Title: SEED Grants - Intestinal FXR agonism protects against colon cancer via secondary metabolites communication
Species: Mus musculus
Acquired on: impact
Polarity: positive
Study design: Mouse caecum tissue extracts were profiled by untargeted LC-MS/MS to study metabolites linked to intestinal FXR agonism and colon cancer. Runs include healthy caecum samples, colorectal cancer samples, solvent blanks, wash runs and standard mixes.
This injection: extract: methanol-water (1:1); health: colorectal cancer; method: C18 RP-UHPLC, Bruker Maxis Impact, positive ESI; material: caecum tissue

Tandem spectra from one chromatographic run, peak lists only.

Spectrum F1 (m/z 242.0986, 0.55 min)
#m/z (Th)  abundance
84.0818  68
129.0683  61
136.0783  65
141.0671  79
142.0658  65
156.0695  104
166.0483  68
168.0685  70
182.0910  65
184.0771  126
195.0915  103
196.1150  64
197.1186  83
209.0532  69
212.1038  93
230.0930  106
238.0954  65
240.0999  999

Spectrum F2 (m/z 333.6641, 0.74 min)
#m/z (Th)  abundance
50.9131  57
99.0478  81
105.0328  480
113.0691  63
120.0614  56
120.0811  272
127.0480  101
130.0527  60
148.0720  56
149.0603  999
150.0615  84
172.0785  66
175.1198  177
187.0827  136
194.9449  57
228.1147  59
313.1985  71
331.2056  115

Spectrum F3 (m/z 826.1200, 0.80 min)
#m/z (Th)  abundance
146.0610  24
188.0700  305
189.0733  40
205.0970  77
540.0089  25
622.0291  999
623.0334  129

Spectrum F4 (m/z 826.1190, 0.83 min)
#m/z (Th)  abundance
188.0692  308
189.0735  48
205.0953  76
540.0065  22
622.0288  999
623.0312  146

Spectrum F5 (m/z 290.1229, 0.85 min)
#m/z (Th)  abundance
86.0586  37
88.0407  30
103.0561  27
130.0631  31
132.0657  97
146.0652  28
157.0798  35
158.0612  47
160.0561  54
174.0973  37
184.0593  28
185.0701  227
186.0720  58
212.0791  136
213.0643  999
214.0673  142
230.0896  103
231.0925  46

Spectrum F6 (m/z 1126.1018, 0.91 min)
#m/z (Th)  abundance
146.0585  50
188.0691  999
188.1118  46
189.0729  128
205.0976  362
206.0979  35
214.0758  39
227.0770  135
249.0649  65
315.0983  47
374.0685  27
667.6357  39
725.4675  35
774.0623  33
803.9308  45
922.0083  249
923.0125  34
924.1309  31

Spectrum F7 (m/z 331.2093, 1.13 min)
#m/z (Th)  abundance
105.0333  282
106.0366  42
117.0558  49
130.0439  37
142.9483  47
146.0938  38
149.0592  999
158.1075  42
177.9856  37
178.0175  37
207.0149  39
229.1678  39
230.0295  37
230.1423  40
239.0773  49
248.0417  40
249.2684  49
313.2097  59

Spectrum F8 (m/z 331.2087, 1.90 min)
#m/z (Th)  abundance
77.0392  53
105.0319  211
107.0821  71
149.0602  999
150.0640  42
157.0186  44
172.1195  63
191.0533  45
227.0641  42
253.1949  42
256.9712  42
262.1208  54
313.0519  46
313.2006  85
329.1892  47
329.2243  42
331.2066  193

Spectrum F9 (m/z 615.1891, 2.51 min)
#m/z (Th)  abundance
180.0704  54
246.1488  52
294.1018  55
301.0692  222
302.0768  56
303.0725  98
325.1336  58
337.0554  63
337.1041  999
338.1064  260
339.2872  76
349.0102  56
400.8767  50
402.1965  62
553.1265  55
561.7733  72
563.2650  48
598.2639  49

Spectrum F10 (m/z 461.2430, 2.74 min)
#m/z (Th)  abundance
120.0808  999
121.0839  93
129.1017  69
158.0910  160
172.0712  90
175.1185  214
189.0871  157
217.0811  220
226.0817  76
233.1639  212
257.1617  84
261.1587  99
314.1875  68
370.1329  74
371.1982  111
388.2295  82
428.2256  115
445.2495  241

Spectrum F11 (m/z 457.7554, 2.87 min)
#m/z (Th)  abundance
84.0453  141
110.0716  60
169.1043  73
182.1264  84
183.1111  238
197.1017  176
214.1233  71
228.1362  135
229.1176  160
299.2189  97
327.2122  90
344.2388  83
370.2533  173
421.2056  254
425.2199  76
426.2206  70
442.2397  999
443.2410  229

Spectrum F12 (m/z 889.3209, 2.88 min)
#m/z (Th)  abundance
136.0746  192
187.0696  259
246.1557  301
302.0964  199
346.0876  123
417.1234  380
509.1508  112
552.1902  182
561.3006  179
580.1855  190
676.3314  119
695.2144  180
824.2559  214
849.3407  739
849.8400  478
850.3416  288
874.4250  999
875.4288  412

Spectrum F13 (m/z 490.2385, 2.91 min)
#m/z (Th)  abundance
86.0982  201
120.0807  241
129.1008  229
157.1330  999
185.1265  308
203.1021  645
213.0853  225
231.0957  516
260.1076  199
261.0900  359
271.1221  402
286.1478  202
288.1458  209
371.2045  247
400.1684  235
417.1969  361
434.2166  441
445.2529  594

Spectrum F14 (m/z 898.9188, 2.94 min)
#m/z (Th)  abundance
129.1014  56
175.1179  34
217.0814  90
231.0969  34
244.1282  56
300.1179  39
318.1294  57
346.1219  43
445.2520  75
562.1999  38
574.2951  32
618.3211  42
661.3271  102
774.4108  54
790.8795  55
791.3862  42
889.9110  34
898.9181  999

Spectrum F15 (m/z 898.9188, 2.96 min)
#m/z (Th)  abundance
129.1019  61
175.1181  50
217.0811  103
226.1178  29
244.1268  53
300.1194  35
318.1266  64
346.1249  49
445.2526  68
562.1971  33
618.3196  47
618.8311  31
661.3274  109
774.4172  49
790.8790  56
791.3846  43
890.4078  35
898.9176  999

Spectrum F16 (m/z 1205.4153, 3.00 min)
#m/z (Th)  abundance
279.0943  50
314.1368  143
408.1398  59
496.2409  67
512.1941  59
514.2480  82
606.2377  97
718.3166  246
719.3272  79
721.2704  97
808.3000  81
903.4005  68
921.3828  152
922.3890  72
1036.4048  113
1125.4587  999
1126.4596  590
1127.4600  171

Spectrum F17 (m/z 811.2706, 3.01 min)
#m/z (Th)  abundance
136.0762  203
159.0754  205
187.0704  335
205.0809  911
279.0958  192
302.0963  214
314.1340  356
346.0865  173
383.1542  293
401.1671  321
417.1245  462
552.1917  177
580.1849  203
629.2768  512
630.2801  163
695.2122  282
718.3262  999
719.3286  371

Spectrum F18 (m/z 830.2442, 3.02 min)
#m/z (Th)  abundance
159.0759  144
187.0710  213
205.0806  375
302.0958  109
417.1218  206
629.2799  96
718.3257  320
740.3096  103
754.7464  93
782.2879  178
782.7794  125
790.2644  999
790.7673  630
791.2668  261
791.7741  112
793.2689  225
793.7788  161
824.2634  133

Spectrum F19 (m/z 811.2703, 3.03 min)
#m/z (Th)  abundance
136.0749  288
187.0699  476
205.0813  777
231.0627  225
245.0749  188
302.0982  220
314.1331  385
346.0890  248
383.1553  263
401.1664  389
417.1247  553
509.1526  215
552.1920  225
580.1890  291
629.2767  523
695.2164  230
718.3251  999
719.3263  347

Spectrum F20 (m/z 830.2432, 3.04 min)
#m/z (Th)  abundance
136.0751  126
141.0644  168
159.0734  135
187.0722  299
205.0827  303
302.0964  136
346.0861  124
417.1258  196
629.2766  174
718.3218  299
782.2815  213
782.7700  126
790.2630  999
790.7650  565
791.2688  343
793.2661  158
793.7796  126
824.2621  161

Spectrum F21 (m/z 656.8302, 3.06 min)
#m/z (Th)  abundance
105.0655  187
147.1132  65
159.0923  97
181.0591  182
188.1020  80
199.0712  108
216.0970  999
217.0987  69
227.1027  106
242.1481  145
324.1536  230
329.1802  193
333.1923  230
371.1920  68
482.2345  81
510.2345  68
528.2401  70
559.2857  188

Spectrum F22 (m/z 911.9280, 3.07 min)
#m/z (Th)  abundance
175.1189  140
199.0714  126
243.1009  98
244.1318  90
326.1338  67
344.1483  71
429.1707  67
445.2469  90
445.2731  91
459.2133  83
461.1508  80
544.1867  69
661.3377  160
675.8290  84
770.0844  66
848.3799  70
890.4189  87
911.9233  999

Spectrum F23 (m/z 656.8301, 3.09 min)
#m/z (Th)  abundance
105.0671  165
164.0315  73
181.0579  159
198.0848  74
199.0685  73
216.0962  999
217.1011  146
227.1014  141
242.1495  183
258.1070  87
324.1555  321
329.1797  158
333.1895  189
371.1934  81
510.2324  83
528.2427  76
559.2874  202
560.2894  131

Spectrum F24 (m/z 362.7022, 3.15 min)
#m/z (Th)  abundance
105.0333  84
110.0708  159
163.0731  55
166.0630  107
180.0743  65
190.0591  62
207.0846  52
208.0707  84
225.0974  431
226.1055  45
227.1156  45
235.0827  152
236.0651  244
253.0907  999
254.0927  95
255.1022  44
306.1555  42
352.1597  208

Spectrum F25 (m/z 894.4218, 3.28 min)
#m/z (Th)  abundance
249.1198  280
277.1162  461
289.1501  299
372.1874  174
390.2028  225
418.1921  324
441.2086  193
459.2288  200
477.2382  132
487.2139  163
505.2221  512
506.2281  161
588.2603  179
618.3100  135
619.3005  131
777.3499  140
876.4131  175
894.4188  999

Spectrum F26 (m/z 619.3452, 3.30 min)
#m/z (Th)  abundance
155.0813  237
166.0856  148
242.1127  265
253.1169  152
310.1381  66
331.9532  114
351.9587  98
389.1810  102
393.9697  223
407.1918  719
408.1928  161
413.9772  152
415.9715  131
455.9862  190
475.9927  212
477.9886  316
540.0054  999
558.0169  282

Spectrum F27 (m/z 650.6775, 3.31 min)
#m/z (Th)  abundance
129.1023  172
136.0745  780
165.0513  161
182.0808  964
183.0851  163
184.0694  151
193.0942  272
195.1117  147
202.0820  147
239.1016  882
296.1191  178
387.1903  207
440.1740  138
457.2644  215
553.3022  745
553.8011  999
554.2980  187
601.8311  227

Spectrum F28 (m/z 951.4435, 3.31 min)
#m/z (Th)  abundance
120.0805  242
187.0680  295
217.0791  160
274.1037  137
289.1469  167
334.1375  618
335.1442  147
403.1585  131
419.2207  193
447.2281  351
505.2261  621
506.2336  158
534.2582  247
645.2922  297
663.3031  168
777.3449  255
933.4293  194
951.4420  999

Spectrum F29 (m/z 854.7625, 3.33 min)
#m/z (Th)  abundance
136.0750  211
157.1322  442
185.1266  320
200.1391  236
226.1523  187
228.1326  226
242.1474  105
258.1431  111
278.1166  105
313.1873  999
314.1896  118
323.2072  262
341.1464  349
376.2175  104
412.2565  232
534.2939  122
685.3647  190
787.3865  109

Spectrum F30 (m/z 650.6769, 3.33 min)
#m/z (Th)  abundance
129.1013  252
136.0767  493
145.0567  189
165.0538  669
182.0797  843
184.0756  159
193.0979  226
239.1007  781
240.1349  214
280.1615  186
296.1277  314
337.1028  254
369.1797  182
387.1898  270
553.3032  999
553.8021  723
601.8290  256
602.3250  205

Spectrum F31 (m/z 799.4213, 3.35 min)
#m/z (Th)  abundance
141.1031  186
169.0957  194
215.1002  175
240.1339  358
247.1435  88
315.1650  70
355.1607  440
356.1735  115
383.2281  81
408.2177  97
411.2311  70
454.2419  121
482.2509  108
486.2548  999
487.2604  420
553.3002  77
639.6625  73
799.4141  184

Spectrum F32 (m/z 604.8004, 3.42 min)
#m/z (Th)  abundance
101.0719  271
159.0906  181
197.1268  603
225.1212  359
227.1003  377
241.0815  414
242.1499  165
258.1077  431
288.1710  137
296.1597  132
324.1539  273
333.1909  342
353.1806  999
354.1836  169
482.2297  348
510.2352  178
528.2397  209
559.2900  536

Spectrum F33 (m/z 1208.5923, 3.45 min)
#m/z (Th)  abundance
320.1161  83
326.9235  67
333.1913  67
352.1354  68
353.1856  101
395.1974  68
482.2278  122
510.2439  69
559.2750  82
638.3458  81
656.3304  314
657.3465  198
658.3392  99
780.0032  72
1038.8352  87
1076.9263  69
1206.5472  91
1208.5946  999

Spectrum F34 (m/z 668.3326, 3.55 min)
#m/z (Th)  abundance
132.1027  160
136.0745  260
169.1331  429
217.1352  999
218.1378  82
219.1310  78
233.0959  96
245.1314  830
247.1075  230
261.0915  227
265.1177  281
293.1092  166
295.1653  413
374.1750  516
375.1752  128
406.1966  96
622.0326  314
623.0350  73

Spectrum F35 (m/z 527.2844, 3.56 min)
#m/z (Th)  abundance
123.0430  275
129.1018  318
136.0740  759
137.0777  476
165.0532  999
175.1157  277
182.0814  944
195.1096  280
262.1573  323
320.6728  600
346.2155  421
386.2445  255
414.2483  243
421.2362  658
438.9377  267
453.9241  548
515.3069  247
525.3151  363

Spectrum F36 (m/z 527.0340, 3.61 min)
#m/z (Th)  abundance
112.0879  245
129.1030  336
136.0749  999
145.0586  223
157.1072  173
165.0524  699
182.0795  825
183.0835  179
193.0948  209
215.1415  169
239.1043  368
251.1010  173
307.1828  166
320.6721  395
365.2000  177
421.2394  390
453.9211  199
454.2675  175

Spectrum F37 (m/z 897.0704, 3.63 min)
#m/z (Th)  abundance
120.0801  347
175.0698  408
193.0799  917
200.1382  235
227.1059  230
239.1138  821
244.0889  413
407.1930  999
476.7195  306
486.2271  218
508.2522  348
623.2757  274
643.2285  387
740.3059  228
752.3191  235
756.3172  573
757.3201  313
869.3942  575

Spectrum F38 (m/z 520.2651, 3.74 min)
#m/z (Th)  abundance
121.0635  62
132.0986  63
136.0753  999
223.1184  130
241.1272  310
247.1052  71
258.1542  113
265.1177  70
295.1612  125
344.2005  118
345.2044  75
355.1736  259
372.1967  271
440.2648  85
457.2829  240
468.2565  106
485.2843  219
486.2808  85

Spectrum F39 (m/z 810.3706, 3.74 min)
#m/z (Th)  abundance
120.0797  459
157.0590  227
175.0710  539
193.0809  999
200.1406  225
227.0998  303
244.0930  427
249.1209  661
409.1824  287
508.2469  300
587.2382  356
596.2477  599
596.7479  406
643.7949  208
652.7900  280
653.2963  203
709.3326  266
750.8602  340

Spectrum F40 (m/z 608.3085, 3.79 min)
#m/z (Th)  abundance
86.0983  195
105.0665  251
157.1321  159
159.0920  309
181.0600  154
184.0738  253
197.1256  268
216.0965  999
227.1030  618
242.1474  230
298.1502  212
311.1349  175
324.1555  230
413.1828  158
591.6359  368
591.9689  317
592.3015  305
592.9623  140

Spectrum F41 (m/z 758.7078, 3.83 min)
#m/z (Th)  abundance
105.0663  279
129.1017  98
159.0891  78
181.0598  131
188.1033  118
199.0708  117
216.0966  999
227.1009  134
242.1492  202
258.1083  141
298.1525  128
315.1813  101
324.1553  154
329.1800  162
333.0585  82
371.1917  92
565.2608  91
638.3294  98

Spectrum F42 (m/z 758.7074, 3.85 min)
#m/z (Th)  abundance
105.0644  185
129.1015  114
141.1011  85
159.0911  154
181.0578  143
197.1280  83
199.0682  193
216.0966  999
217.0966  106
227.1016  142
242.1498  110
258.1065  107
324.1539  162
329.1416  92
329.1792  201
371.1873  145
554.2764  90
565.2605  142

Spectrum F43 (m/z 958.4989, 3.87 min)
#m/z (Th)  abundance
159.0879  150
300.1725  219
371.2058  105
399.1975  182
429.2168  170
528.2396  178
600.2752  132
652.2690  106
669.2983  214
697.2955  213
714.3322  175
715.3235  131
810.3748  166
811.3770  141
827.4044  228
828.4001  114
941.4834  107
958.5040  999

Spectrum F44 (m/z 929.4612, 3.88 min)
#m/z (Th)  abundance
216.0969  999
231.0969  285
242.1468  266
324.1571  161
327.2121  157
329.1426  185
329.1800  229
371.1914  172
380.1474  208
457.2431  242
586.2839  271
601.2982  180
638.3273  181
639.3076  169
657.3225  448
692.3699  157
822.4485  148
929.4611  528

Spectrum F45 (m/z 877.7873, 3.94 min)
#m/z (Th)  abundance
215.1001  175
255.1453  180
272.1706  999
283.1449  168
294.1778  147
299.1710  143
371.2397  311
372.2450  149
457.1903  221
497.7329  181
541.3444  304
575.3467  205
619.8395  327
620.3431  326
669.4040  325
768.7603  320
769.0915  323
769.4292  263

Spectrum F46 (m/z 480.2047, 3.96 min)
#m/z (Th)  abundance
107.0487  77
135.0803  778
136.0822  111
145.0620  48
171.0778  46
173.0949  296
174.0985  65
193.0816  69
205.0640  51
207.0845  63
209.1162  999
210.1177  131
223.0779  108
239.0843  41
249.0908  45
251.1262  83
345.1079  45
480.2042  117

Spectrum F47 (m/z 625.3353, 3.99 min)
#m/z (Th)  abundance
331.9544  21
393.9708  44
413.9764  27
455.9892  31
475.9927  36
477.9895  60
540.0063  125
541.0122  38
558.0129  43
622.0286  999
623.0317  325
625.3342  39

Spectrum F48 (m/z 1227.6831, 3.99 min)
#m/z (Th)  abundance
104.1251  15
182.0445  16
205.0852  16
358.2148  16
386.0186  19
523.2219  16
533.2556  20
592.3197  22
653.4056  16
698.3911  24
924.3506  16
943.9921  15
949.2707  17
1014.6320  14
1043.2252  16
1134.1124  14
1211.6729  17
1227.6855  999

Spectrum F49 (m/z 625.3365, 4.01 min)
#m/z (Th)  abundance
331.9541  20
393.9689  41
413.9772  33
455.9886  20
475.9930  34
477.9885  51
540.0049  125
541.0099  36
558.0174  43
622.0287  999
623.0309  305

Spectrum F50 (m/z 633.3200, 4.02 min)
#m/z (Th)  abundance
104.1079  109
184.0708  999
185.0741  74
202.0367  53
217.0747  67
275.1036  57
310.1702  77
367.2070  55
458.9833  55
477.2354  56
542.2316  55
560.9745  68
571.2308  104
574.2283  62
583.3389  53
614.3122  53
616.3230  87
630.3119  66

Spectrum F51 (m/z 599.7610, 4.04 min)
#m/z (Th)  abundance
120.0812  168
156.0999  69
177.1015  72
183.1076  62
184.0738  62
184.0931  105
190.0641  104
201.1220  999
202.1271  204
229.1168  101
235.0793  135
237.0980  63
252.1069  134
298.1365  82
303.1319  112
470.2136  68
532.2132  63
582.2613  100

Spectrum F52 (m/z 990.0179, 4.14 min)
#m/z (Th)  abundance
175.0668  89
175.1203  65
185.0932  45
264.1328  39
312.8377  30
323.1977  31
337.1257  36
347.1482  41
413.1542  32
445.2292  30
566.1206  34
689.1544  31
700.3718  34
775.8899  30
924.7070  31
981.4976  35
987.4637  50
990.0170  999

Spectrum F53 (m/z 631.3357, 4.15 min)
#m/z (Th)  abundance
86.0960  49
104.1072  134
130.0655  50
159.0874  104
184.0696  999
187.0834  53
225.0694  51
315.1068  51
338.1053  61
369.1582  61
372.1923  51
397.8954  49
400.3170  50
408.2289  60
449.2415  55
571.2166  81
614.2894  51
615.2979  65

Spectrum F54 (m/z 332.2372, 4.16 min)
#m/z (Th)  abundance
105.0325  456
106.0350  64
110.0724  161
132.0793  110
149.0256  78
149.0580  999
150.0634  73
154.9424  68
155.0862  69
162.0618  70
165.0385  71
166.9531  63
187.0735  72
226.0379  62
248.1119  68
286.1449  74
313.1966  122
316.1569  108

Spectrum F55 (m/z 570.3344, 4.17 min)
#m/z (Th)  abundance
86.0976  31
104.1070  209
125.0013  40
184.0706  999
185.0746  57
412.2040  58
434.2213  30
452.2349  54
516.2986  25
531.1639  22
533.1708  32
534.3052  48
535.3165  32
552.2202  27
552.3223  72
567.1468  80
568.1494  60
570.3395  42

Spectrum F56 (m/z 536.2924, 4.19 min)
#m/z (Th)  abundance
86.0985  132
130.0653  120
132.1001  99
159.0896  999
160.0945  115
170.0585  200
172.0701  139
199.1780  506
227.1718  133
240.1338  115
272.1721  100
286.1136  105
299.0975  120
300.1667  120
301.1122  92
316.1273  195
380.1158  110
413.2488  160

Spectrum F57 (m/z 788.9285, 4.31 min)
#m/z (Th)  abundance
86.0988  260
130.0639  320
159.0923  549
175.1075  429
200.1383  184
203.0987  216
245.1861  460
399.1999  262
506.2752  270
584.2107  274
609.8188  390
619.3484  276
658.3284  193
704.4473  283
723.3833  607
723.8854  658
732.4392  999
733.4458  617

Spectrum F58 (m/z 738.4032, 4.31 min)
#m/z (Th)  abundance
159.0894  562
172.0721  250
221.1305  354
245.1822  251
286.1130  250
353.2181  248
388.1991  238
399.1978  231
405.2263  520
490.3122  195
518.3066  289
603.3979  226
607.8005  314
631.3913  999
632.4069  480
672.8560  579
673.3540  384
730.3920  286

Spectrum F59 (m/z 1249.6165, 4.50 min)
#m/z (Th)  abundance
258.1426  597
317.1406  125
368.1520  115
386.1671  124
404.1809  175
426.2314  251
427.2424  110
489.2687  134
499.2471  286
517.2612  160
554.3312  283
555.3296  223
598.3220  289
616.3291  160
683.3721  113
812.4161  124
1024.5027  132
1249.6189  999

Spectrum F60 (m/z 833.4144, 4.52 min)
#m/z (Th)  abundance
86.0984  203
159.0767  330
161.0895  143
169.1000  166
171.0700  176
173.1280  147
197.1351  155
236.1070  141
258.1429  999
262.0780  151
262.1173  151
386.1674  134
404.2087  160
426.2343  409
537.2626  150
554.3379  232
812.4180  291
813.4440  138

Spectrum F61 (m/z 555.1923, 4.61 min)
#m/z (Th)  abundance
104.1079  64
107.0476  72
124.9968  56
133.1039  65
135.0798  300
177.0355  65
184.0726  999
185.0775  123
185.1620  46
227.0841  479
228.0885  192
229.0770  106
230.0786  50
266.1739  49
363.0787  50
388.7117  46
397.1380  41
424.1568  41

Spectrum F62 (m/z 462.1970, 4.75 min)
#m/z (Th)  abundance
117.0600  55
149.0281  53
166.0190  64
175.1080  53
209.1146  999
210.1160  178
211.0629  72
231.0628  52
239.1798  54
247.0869  111
251.1256  211
261.0571  59
294.0172  61
320.9420  62
334.1221  59
367.2183  51
369.1952  160
399.1410  57

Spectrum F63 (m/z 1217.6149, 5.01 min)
#m/z (Th)  abundance
217.1177  999
272.1620  127
373.2210  224
460.2458  180
547.2795  249
548.2768  134
676.3248  234
763.3644  372
764.3597  176
864.4067  454
865.4050  153
977.4969  311
978.4835  141
1107.0393  132
1140.5562  408
1141.5479  172
1211.5814  295
1212.6007  193

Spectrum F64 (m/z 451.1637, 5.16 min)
#m/z (Th)  abundance
163.0159  183
165.0311  463
175.0145  992
176.0169  168
227.0417  202
271.2050  163
275.0651  200
331.1290  868
332.1267  331
337.0237  999
338.0285  149
339.0311  188
377.0916  215
387.1918  311
393.0844  753
394.0890  159
395.1086  271
433.1480  196

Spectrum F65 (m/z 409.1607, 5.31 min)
#m/z (Th)  abundance
126.9854  57
140.0668  74
149.0138  54
153.0676  55
166.9106  51
173.0582  51
183.1136  50
184.0720  131
200.0273  52
204.1045  56
215.1366  77
267.0623  50
283.9569  77
289.1071  61
297.1019  71
355.1794  50
355.2325  57
409.1615  999

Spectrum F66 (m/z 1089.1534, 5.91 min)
#m/z (Th)  abundance
120.0814  849
129.1003  343
213.0901  240
216.0996  200
258.1426  999
270.1067  406
329.1826  207
355.1248  352
359.1722  298
385.1291  303
426.2337  371
549.1927  424
554.3267  184
567.2029  854
568.2037  286
683.3723  291
698.2454  322
812.4204  391

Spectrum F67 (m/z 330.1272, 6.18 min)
#m/z (Th)  abundance
93.0682  79
97.1033  53
105.0354  94
105.0697  49
121.0999  66
131.0862  54
136.9310  57
149.0605  268
149.0999  52
154.9411  81
168.0690  55
172.9473  47
174.0913  42
177.1261  65
190.9592  206
275.2014  47
293.2088  999
294.2116  243

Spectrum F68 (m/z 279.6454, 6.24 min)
#m/z (Th)  abundance
98.9834  125
104.1066  206
124.9986  791
136.9305  194
149.0118  107
162.9456  256
165.0048  151
166.0600  107
167.0213  116
172.9530  126
180.9559  195
181.0238  120
184.0724  999
190.9618  495
198.9668  209
216.9766  434
228.9756  108
240.0998  175

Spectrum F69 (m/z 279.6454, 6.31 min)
#m/z (Th)  abundance
104.1073  384
112.9900  107
124.9985  217
131.0004  114
136.9305  217
149.0096  128
154.9399  127
162.9476  167
167.0237  139
172.9532  144
180.9566  200
184.0721  999
190.9626  454
192.9536  135
198.9660  182
210.9685  115
216.9765  438
228.9785  152

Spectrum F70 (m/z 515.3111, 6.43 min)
#m/z (Th)  abundance
86.0964  43
104.1068  84
109.1009  26
146.9803  540
164.9900  41
181.0236  29
184.0705  59
216.9764  57
239.2360  62
240.0979  189
257.2457  53
275.2570  27
313.2713  999
314.2747  79
322.9572  33
459.2464  471
460.2523  45
515.3076  33

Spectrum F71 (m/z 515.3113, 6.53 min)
#m/z (Th)  abundance
104.1068  270
146.9806  133
184.0723  40
216.9765  40
240.0989  22
313.2720  230
415.2190  25
459.2462  999
460.2499  54
478.3261  100
479.3297  24
485.7739  21
515.3113  27

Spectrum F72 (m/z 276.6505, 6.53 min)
#m/z (Th)  abundance
86.0974  194
104.1073  417
112.9897  102
125.0003  197
130.9987  184
136.9304  195
149.0126  162
162.9439  164
167.0216  319
172.9492  194
180.9529  203
184.0706  999
190.9610  752
192.9562  127
198.9680  258
210.9640  115
216.9768  738
228.9767  174

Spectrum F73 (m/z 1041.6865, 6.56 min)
#m/z (Th)  abundance
104.1070  155
184.0720  424
185.0756  24
478.3278  52
496.3379  999
497.3416  233
498.3449  42
528.3425  53
546.3535  985
547.3569  265
548.3599  44
1041.6849  277

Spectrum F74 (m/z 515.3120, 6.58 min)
#m/z (Th)  abundance
104.1071  281
146.9816  175
184.0711  54
216.9763  42
240.0975  22
313.2726  251
314.2741  21
415.2220  33
459.2467  999
460.2489  60
478.3265  55
485.7707  21
515.3141  21
